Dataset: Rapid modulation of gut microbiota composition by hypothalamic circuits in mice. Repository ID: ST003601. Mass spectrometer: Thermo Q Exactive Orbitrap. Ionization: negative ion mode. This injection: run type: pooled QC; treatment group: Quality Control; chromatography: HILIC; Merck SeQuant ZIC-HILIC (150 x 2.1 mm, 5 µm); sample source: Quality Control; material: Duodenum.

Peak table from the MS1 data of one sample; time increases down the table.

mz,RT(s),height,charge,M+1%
182.9814,123,2.8e5,-,-
390.1592,123,1.9e5,-,-
412.1802,123,1.7e5,-,-
151.0445,123,1.7e5,-,-
378.1594,123,1.5e5,-,-
427.2564,123,1.3e5,-,-
73.9708,123,1.0e5,-,-
106.0058,123,5.7e4,-,-
478.3168,126,4.6e5,-,-
155.8753,126,3.5e5,-,-
188.0936,126,3.2e5,-,-
74.0249,126,2.7e5,-,-
247.0757,126,2.6e5,-,-
383.1712,126,2.4e5,-,-
162.0241,126,2.3e5,-,-
525.2523,126,1.8e5,-,-
862.6650,126,1.5e5,-,-
157.8733,126,1.5e5,-,-
91.9909,126,9.2e4,-,-
259.0045,126,8.5e4,-,-
361.1510,126,8.4e4,-,-
289.0862,129,5.9e5,-,-
442.2300,129,3.0e5,1,29
228.9825,129,1.8e5,-,-
248.0234,129,7.4e4,-,-
464.3015,133,6.2e5,-,-
272.1250,133,6.1e5,-,-
224.0568,133,5.5e5,-,-
631.3498,133,4.1e5,1,38
182.9814,133,3.4e5,-,-
277.0863,133,2.5e5,-,-
117.0570,133,2.3e5,-,-
841.5065,133,2.0e5,-,-
843.5182,133,1.1e5,-,-
399.1661,133,8.7e4,-,-
137.0255,133,7.0e4,-,-
532.3014,133,6.3e4,-,-
181.0516,136,6.8e5,-,-
491.2281,136,6.0e5,-,-
349.0024,136,5.8e5,-,-
203.9977,136,3.7e5,-,-
659.3451,136,1.0e5,-,-
90.0313,136,5.8e4,-,-
135.0212,136,4.9e4,-,-
319.1399,139,7.9e5,-,-
253.0176,139,6.1e5,-,-
229.1196,139,4.3e5,-,-
202.0728,139,4.1e5,-,-
381.2282,139,3.7e5,1,21
275.0704,139,3.0e5,-,-
249.0074,139,3.0e5,-,-
442.1906,139,2.9e5,-,-
330.1672,139,2.6e5,-,-
356.1537,139,2.6e5,-,-
393.1627,139,2.1e5,-,-
366.1437,139,1.8e5,-,-
209.0131,139,1.8e5,-,-
379.0857,139,1.7e5,-,-
328.1878,139,1.3e5,-,-
89.0290,139,1.2e5,-,-
427.2339,139,1.1e5,-,-
80.9652,139,1.0e5,-,-
397.2458,139,9.3e4,-,-
110.0008,139,6.1e4,-,-
845.5344,139,5.6e4,-,-
110.0260,139,4.5e4,-,-
146.0470,143,7.2e5,-,-
503.2126,143,5.4e5,-,-
347.1349,143,4.7e5,-,-
793.5040,143,4.4e5,1,45
390.1956,143,4.2e5,-,-
89.0280,143,3.5e5,-,-
178.0003,143,3.5e5,-,-
150.9814,143,3.5e5,-,-
242.9469,143,3.4e5,-,-
289.0198,143,3.0e5,-,-
223.0576,143,3.0e5,-,-
214.9296,143,3.0e5,-,-
374.1281,143,2.9e5,-,-
298.9992,143,2.8e5,-,-
450.1979,143,2.7e5,-,-
182.9978,143,2.7e5,-,-
295.0494,143,2.6e5,-,-
244.9438,143,2.3e5,-,-
191.0205,143,1.7e5,-,-
369.0650,143,1.6e5,-,-
169.0152,143,1.6e5,-,-
815.4872,143,1.6e5,-,-
152.9785,143,1.3e5,-,-
174.0781,143,1.2e5,-,-
177.0414,143,1.1e5,-,-
346.1329,143,1.0e5,-,-
165.0314,143,9.2e4,-,-
194.9893,143,8.9e4,-,-
443.2508,143,8.1e4,-,-
364.0861,143,7.7e4,-,-
375.2754,143,7.0e4,-,-
149.0289,143,6.1e4,-,-
132.8691,146,8.1e5,-,-
179.0358,146,6.8e5,-,-
334.1329,146,5.9e5,1,22
540.3353,146,5.2e5,-,-
115.0006,146,3.3e5,-,-
463.1546,146,3.0e5,-,-
495.2231,146,2.9e5,1,50
136.8643,146,2.3e5,-,-
417.2132,146,2.3e5,-,-
376.1800,146,2.2e5,-,-
795.5184,146,2.0e5,-,-
439.0702,146,1.4e5,-,-
373.1514,146,1.1e5,-,-
244.9855,146,6.3e4,-,-
153.0316,146,6.2e4,-,-
137.0005,146,5.2e4,-,-
885.5517,146,5.1e4,-,-
203.0204,149,4.6e5,-,-
445.2077,149,2.0e5,-,-
357.1781,149,1.7e5,-,-
451.1974,149,1.6e5,-,-
403.1545,149,1.4e5,-,-
229.0097,149,7.7e4,-,-
159.0673,149,7.4e4,-,-
89.0481,149,6.9e4,-,-
136.0527,149,4.2e4,-,-
220.9627,149,3.9e4,-,-
379.1388,153,6.0e5,-,-
263.0436,153,2.5e5,-,-
273.0372,153,2.3e5,-,-
381.1360,153,2.0e5,-,-
112.9910,153,1.0e5,-,-
138.0209,153,7.9e4,-,-
85.0048,153,5.4e4,-,-
538.3195,156,7.9e5,1,32
431.2289,156,7.7e5,1,26
190.0187,156,7.7e5,-,-
226.9968,156,7.1e5,-,-
80.9656,156,6.2e5,-,-
133.0154,156,6.2e5,-,-
545.2778,156,5.4e5,-,-
207.0514,156,5.0e5,-,-
529.2833,156,4.9e5,1,25
130.9311,156,4.9e5,-,-
144.9929,156,4.8e5,-,-
271.0044,156,4.5e5,-,-
401.2039,156,4.5e5,-,-
105.0204,156,4.3e5,-,-
513.2519,156,4.2e5,-,-
492.2422,156,3.9e5,1,39
142.0520,156,3.9e5,-,-
83.0255,156,3.8e5,-,-
245.9841,156,3.5e5,-,-
202.0727,156,3.5e5,-,-
427.1976,156,3.5e5,-,-
251.0595,156,3.3e5,-,-
723.4982,156,3.2e5,-,-
501.2877,156,3.1e5,-,-
84.0096,156,3.0e5,-,-
386.1642,156,3.0e5,-,-
169.0515,156,3.0e5,-,-
348.1488,156,2.9e5,-,-
368.1175,156,2.9e5,-,-
144.9245,156,2.9e5,-,-
231.9318,156,2.9e5,-,-
165.0236,156,2.7e5,-,-
91.0292,156,2.7e5,-,-
181.0185,156,2.6e5,-,-
306.1381,156,2.4e5,-,-
408.1333,156,2.3e5,-,-
221.0306,156,2.3e5,-,-
103.0047,156,2.3e5,-,-
441.2136,156,1.9e5,-,-
265.1474,156,1.9e5,-,-
285.0072,156,1.9e5,-,-
254.0152,156,1.9e5,-,-
128.0188,156,1.8e5,-,-
531.2981,156,1.8e5,-,-
139.0048,156,1.7e5,-,-
82.9465,156,1.7e5,-,-
378.1956,156,1.7e5,-,-
183.0052,156,1.6e5,-,-
304.1223,156,1.6e5,-,-
79.9566,156,1.5e5,-,-
579.3901,156,1.4e5,-,-
115.0412,156,1.4e5,-,-
661.3596,156,1.4e5,-,-
116.9084,156,1.4e5,-,-
102.0206,156,1.4e5,-,-
124.0715,156,1.3e5,-,-
177.0236,156,1.3e5,-,-
325.1843,156,1.3e5,-,-
84.9436,156,1.3e5,-,-
552.2983,156,1.3e5,-,-
389.2187,156,1.3e5,-,-
369.2145,156,1.2e5,-,-
116.9298,156,1.2e5,-,-
607.3480,156,1.2e5,-,-
174.0239,156,1.2e5,-,-
144.0677,156,1.1e5,-,-
391.2702,156,1.1e5,-,-
114.0209,156,1.1e5,-,-
126.0209,156,9.9e4,-,-
409.0599,156,9.5e4,-,-
259.0222,156,9.5e4,-,-
100.0049,156,9.3e4,-,-
175.0032,156,8.8e4,-,-
72.9932,156,8.7e4,-,-
156.0062,156,8.7e4,-,-
69.0094,156,8.5e4,-,-
225.0609,156,7.8e4,-,-
354.1384,156,7.7e4,-,-
509.2395,156,6.5e4,-,-
182.9224,156,6.3e4,-,-
115.9219,156,6.2e4,-,-
136.9925,156,6.1e4,-,-
645.3299,156,5.9e4,-,-
136.0163,156,5.9e4,-,-
386.1920,156,5.9e4,-,-
138.9718,156,5.5e4,-,-
404.1750,156,5.1e4,-,-
223.0496,159,7.7e5,-,-
246.9918,159,6.8e5,-,-
352.1223,159,5.6e5,-,-
250.0679,159,4.9e5,-,-
193.0511,159,4.6e5,-,-
134.8662,159,4.3e5,-,-
206.9973,159,3.6e5,-,-
390.1592,159,3.3e5,-,-
647.3444,159,2.9e5,-,-
225.0464,159,2.4e5,-,-
362.1643,159,2.1e5,-,-
496.2354,159,2.1e5,-,-
217.0357,159,1.9e5,-,-
100.9345,159,1.4e5,-,-
118.9053,159,1.4e5,-,-
163.0411,159,1.2e5,-,-
237.0442,159,1.2e5,-,-
609.3657,159,9.9e4,-,-
137.0368,159,9.4e4,-,-
203.0566,159,9.2e4,-,-
316.1515,159,8.4e4,-,-
125.0005,159,7.4e4,-,-
140.0365,159,7.0e4,-,-
178.0270,159,5.4e4,-,-
178.0519,159,4.4e4,-,-
126.9304,159,4.2e4,-,-
431.1923,163,1.5e5,-,-
471.2416,163,1.1e5,-,-
419.2288,166,2.7e5,-,-
308.0986,166,2.6e5,-,-
414.1995,166,2.3e5,-,-
293.0778,166,2.1e5,-,-
187.0257,166,1.0e5,-,-
128.0309,166,9.9e4,-,-
129.0332,166,8.1e4,-,-
191.9947,166,6.3e4,-,-
149.9882,166,5.7e4,-,-
190.0728,169,7.8e5,-,-
134.0504,169,6.4e5,-,-
179.0029,169,4.1e5,-,-
164.0131,169,3.8e5,-,-
257.0779,169,2.9e5,-,-
191.0319,169,2.4e5,-,-
507.2228,169,2.1e5,-,-
138.0572,169,1.6e5,-,-
174.0418,169,1.3e5,-,-
244.0287,169,1.3e5,-,-
166.0100,169,8.9e4,-,-
261.0071,172,8.5e5,-,-
328.1878,172,7.8e5,1,26
215.1040,172,5.8e5,-,-
443.1921,172,3.7e5,-,-
336.1485,172,3.0e5,-,-
320.1173,172,3.0e5,-,-
182.9974,172,2.8e5,-,-
84.9911,172,2.2e5,-,-
699.4990,172,1.8e5,-,-
276.0546,172,1.6e5,-,-
287.0076,172,1.4e5,-,-
318.1019,172,1.2e5,-,-
487.2368,172,1.0e5,-,-
162.8402,172,1.0e5,-,-
254.0491,172,1.0e5,-,-
160.8431,172,8.6e4,-,-
183.0553,172,6.6e4,-,-
314.1722,172,6.3e4,-,-
322.1330,172,5.8e4,-,-
195.0703,172,5.7e4,-,-
229.0867,172,3.7e4,-,-
187.0985,172,3.6e4,-,-
212.9797,172,3.6e4,-,-
210.0568,176,2.5e5,-,-
401.1817,176,2.3e5,-,-
509.2752,176,2.1e5,-,-
91.0274,176,1.5e5,-,-
348.0469,176,1.5e5,-,-
146.0470,176,1.3e5,-,-
91.0098,176,1.1e5,-,-
250.0753,176,1.1e5,-,-
163.0486,176,9.8e4,-,-
427.1072,176,9.4e4,-,-
335.0232,176,9.3e4,-,-
182.9751,176,6.7e4,-,-
91.0137,176,4.8e4,-,-
140.9874,176,4.3e4,-,-
90.9922,176,3.8e4,-,-
268.9972,176,3.4e4,-,-
136.9716,176,3.3e4,-,-
278.1065,179,5.6e5,1,12
182.9816,179,3.6e5,-,-
165.0235,179,2.7e5,-,-
267.0750,179,2.0e5,-,-
273.1088,179,1.9e5,-,-
429.1770,179,1.7e5,-,-
147.0308,179,1.6e5,-,-
89.0285,179,1.4e5,-,-
390.1229,179,1.3e5,-,-
162.0571,182,7.0e5,-,-
343.0818,182,4.5e5,-,-
193.0359,182,3.3e5,-,-
705.3444,182,3.3e5,-,-
133.9929,182,2.6e5,-,-
197.9906,182,2.0e5,-,-
647.3453,182,1.9e5,-,-
183.0008,182,1.0e5,-,-
441.1764,182,1.0e5,-,-
229.0096,182,7.5e4,-,-
556.2964,182,7.4e4,-,-
95.9529,182,4.4e4,-,-
89.0027,182,4.3e4,-,-
359.0111,185,4.8e5,-,-
219.9923,185,6.8e4,-,-
316.7390,189,6.7e5,-,-
318.9323,189,2.0e5,-,-
90.9807,189,1.5e5,-,-
485.2208,189,9.8e4,-,-
153.0204,189,8.3e4,-,-
111.9763,189,8.3e4,-,-
479.1922,189,6.9e4,-,-
318.7373,192,3.2e5,-,-
433.2082,192,7.9e4,-,-
373.1729,192,4.7e4,-,-
224.8037,195,4.6e5,-,-
226.8015,195,3.1e5,-,-
261.0071,198,7.5e5,-,-
513.3033,198,6.6e5,-,-
216.9815,198,5.1e5,-,-
511.9615,198,2.6e5,-,-
334.1330,198,2.4e5,-,-
166.0155,198,1.1e5,-,-
118.9053,198,1.1e5,-,-
122.9771,198,6.7e4,-,-
528.2626,201,9.0e5,1,38
531.2982,201,8.0e5,1,25
527.2671,201,7.5e5,-,-
245.9841,201,7.5e5,-,-
214.0185,201,7.2e5,-,-
194.0464,201,7.0e5,-,-
378.1592,201,5.4e5,-,-
296.9813,201,4.9e5,-,-
124.5755,201,3.8e5,-,-
134.8959,201,3.3e5,-,-
364.1799,201,2.9e5,-,-
547.2952,201,2.6e5,-,-
529.2836,201,2.6e5,-,-
554.3159,201,2.4e5,-,-
96.0099,201,2.1e5,-,-
556.3332,201,2.0e5,-,-
218.9655,201,1.9e5,-,-
308.1172,201,1.8e5,-,-
310.9314,201,1.7e5,-,-
362.1643,201,1.7e5,-,-
155.8752,201,1.7e5,-,-
79.9551,201,1.7e5,-,-
294.1015,201,1.5e5,-,-
80.9654,201,1.5e5,-,-
154.9997,201,1.4e5,-,-
390.1599,201,1.3e5,-,-
445.2087,201,1.3e5,-,-
133.0154,201,1.3e5,-,-
555.3008,201,1.2e5,-,-
136.8928,201,1.2e5,-,-
72.9932,201,1.1e5,-,-
265.1476,201,9.8e4,-,-
138.9718,201,9.2e4,-,-
84.0095,201,9.1e4,-,-
311.1686,201,7.9e4,-,-
175.0618,201,4.5e4,-,-
247.0030,205,8.9e5,-,-
375.1662,205,7.6e5,-,-
196.0080,205,3.2e5,-,-
159.0309,205,2.6e5,-,-
218.9973,205,2.2e5,-,-
130.9311,205,2.0e5,-,-
218.0131,205,1.9e5,-,-
161.0466,205,1.7e5,-,-
318.1129,205,1.4e5,-,-
120.9977,205,1.1e5,-,-
379.2129,205,1.0e5,-,-
274.0231,205,1.0e5,-,-
393.1955,205,8.7e4,-,-
